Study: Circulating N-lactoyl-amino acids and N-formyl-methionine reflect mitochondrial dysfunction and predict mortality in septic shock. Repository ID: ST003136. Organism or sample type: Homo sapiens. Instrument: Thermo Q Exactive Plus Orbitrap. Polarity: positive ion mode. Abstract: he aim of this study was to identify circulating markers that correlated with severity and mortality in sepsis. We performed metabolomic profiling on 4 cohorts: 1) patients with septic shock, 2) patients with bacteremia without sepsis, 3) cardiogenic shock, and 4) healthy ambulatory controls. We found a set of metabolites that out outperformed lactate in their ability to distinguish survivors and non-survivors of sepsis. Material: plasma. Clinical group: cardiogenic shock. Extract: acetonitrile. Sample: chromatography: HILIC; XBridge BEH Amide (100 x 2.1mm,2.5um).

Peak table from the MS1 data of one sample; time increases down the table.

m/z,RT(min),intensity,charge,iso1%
168.077,7.48,1.2e4,-,-
198.185,7.48,1.0e4,-,-
344.113,7.53,1.2e4,-,-
360.906,7.53,8.8e3,-,-
102.128,7.55,1.3e4,-,-
402.098,7.55,1.3e4,-,-
186.058,7.55,1.1e4,-,-
84.056,7.55,9.9e3,-,-
199.069,7.55,9.4e3,-,-
132.076,7.57,9.6e3,-,-
141.055,7.57,8.9e3,-,-
77.070,7.57,8.6e3,-,-
158.118,7.59,1.2e4,-,-
128.958,7.59,1.2e4,-,-
120.966,7.59,8.8e3,-,-
149.071,7.62,1.3e4,-,-
402.884,7.62,9.5e3,-,-
98.096,7.62,9.5e3,-,-
149.117,7.62,9.4e3,-,-
324.921,7.62,9.4e3,-,-
123.081,7.62,9.3e3,-,-
280.900,7.62,9.0e3,-,-
118.082,7.62,8.7e3,-,-
454.161,7.62,8.5e3,-,-
192.088,7.64,8.0e3,-,-
338.146,7.66,1.4e4,-,-
125.096,7.66,1.1e4,-,-
101.107,7.71,9.4e3,-,-
208.100,7.71,8.6e3,-,-
194.084,7.73,1.3e4,-,-
174.112,7.73,1.1e4,-,-
302.019,7.73,9.8e3,-,-
346.946,7.75,1.9e4,-,-
235.061,7.75,1.0e4,-,-
280.954,7.77,2.0e4,-,-
167.106,7.77,1.1e4,-,-
136.087,7.77,1.1e4,-,-
403.150,7.77,1.0e4,-,-
299.110,7.79,1.1e4,-,-
114.073,7.79,1.0e4,-,-
258.947,7.79,8.3e3,-,-
344.892,7.82,1.3e4,-,-
249.108,7.82,1.1e4,-,-
96.081,7.82,8.9e3,-,-
118.082,7.82,8.9e3,-,-
287.092,7.84,1.4e4,-,-
190.957,7.84,1.3e4,-,-
146.060,7.84,1.1e4,-,-
326.976,7.84,9.9e3,-,-
138.091,7.84,9.7e3,-,-
336.153,7.84,9.0e3,-,-
127.075,7.86,1.5e4,-,-
134.073,7.86,1.3e4,-,-
107.070,7.86,1.1e4,-,-
93.065,7.86,1.1e4,-,-
280.121,7.86,1.0e4,-,-
240.918,7.86,9.8e3,-,-
277.199,7.86,9.3e3,-,-
268.915,7.86,9.2e3,-,-
132.076,7.88,1.1e4,-,-
186.058,7.88,9.2e3,-,-
227.175,7.88,9.0e3,-,-
125.090,7.88,8.1e3,-,-
189.135,7.93,1.3e4,-,-
126.074,7.93,1.1e4,-,-
133.079,7.93,8.6e3,-,-
427.955,7.93,7.8e3,-,-
360.906,7.95,1.0e4,-,-
128.959,7.99,1.2e4,-,-
76.059,7.99,1.1e4,-,-
134.071,8.01,1.8e4,-,-
296.046,8.01,8.3e3,-,-
183.102,8.04,9.5e3,-,-
338.870,8.04,8.5e3,-,-
120.966,8.06,9.1e3,-,-
90.037,8.06,8.9e3,-,-
120.048,8.06,8.5e3,-,-
337.061,8.06,8.0e3,-,-
132.076,8.08,1.0e4,-,-
134.966,8.08,8.8e3,-,-
228.090,8.08,8.1e3,-,-
344.114,8.10,1.1e4,-,-
167.093,8.10,1.0e4,-,-
147.931,8.10,1.0e4,-,-
112.059,8.10,9.2e3,-,-
124.938,8.10,8.4e3,-,-
165.066,8.10,8.3e3,-,-
130.097,8.12,1.6e4,-,-
302.019,8.12,1.1e4,-,-
199.069,8.12,1.0e4,-,-
127.061,8.12,9.6e3,-,-
222.074,8.12,9.6e3,-,-
454.161,8.12,7.9e3,-,-
234.910,8.15,1.3e4,-,-
280.121,8.15,9.9e3,-,-
169.086,8.15,9.2e3,-,-
119.060,8.15,9.2e3,-,-
84.056,8.17,1.3e4,-,-
176.116,8.17,1.1e4,-,-
403.150,8.17,9.6e3,-,-
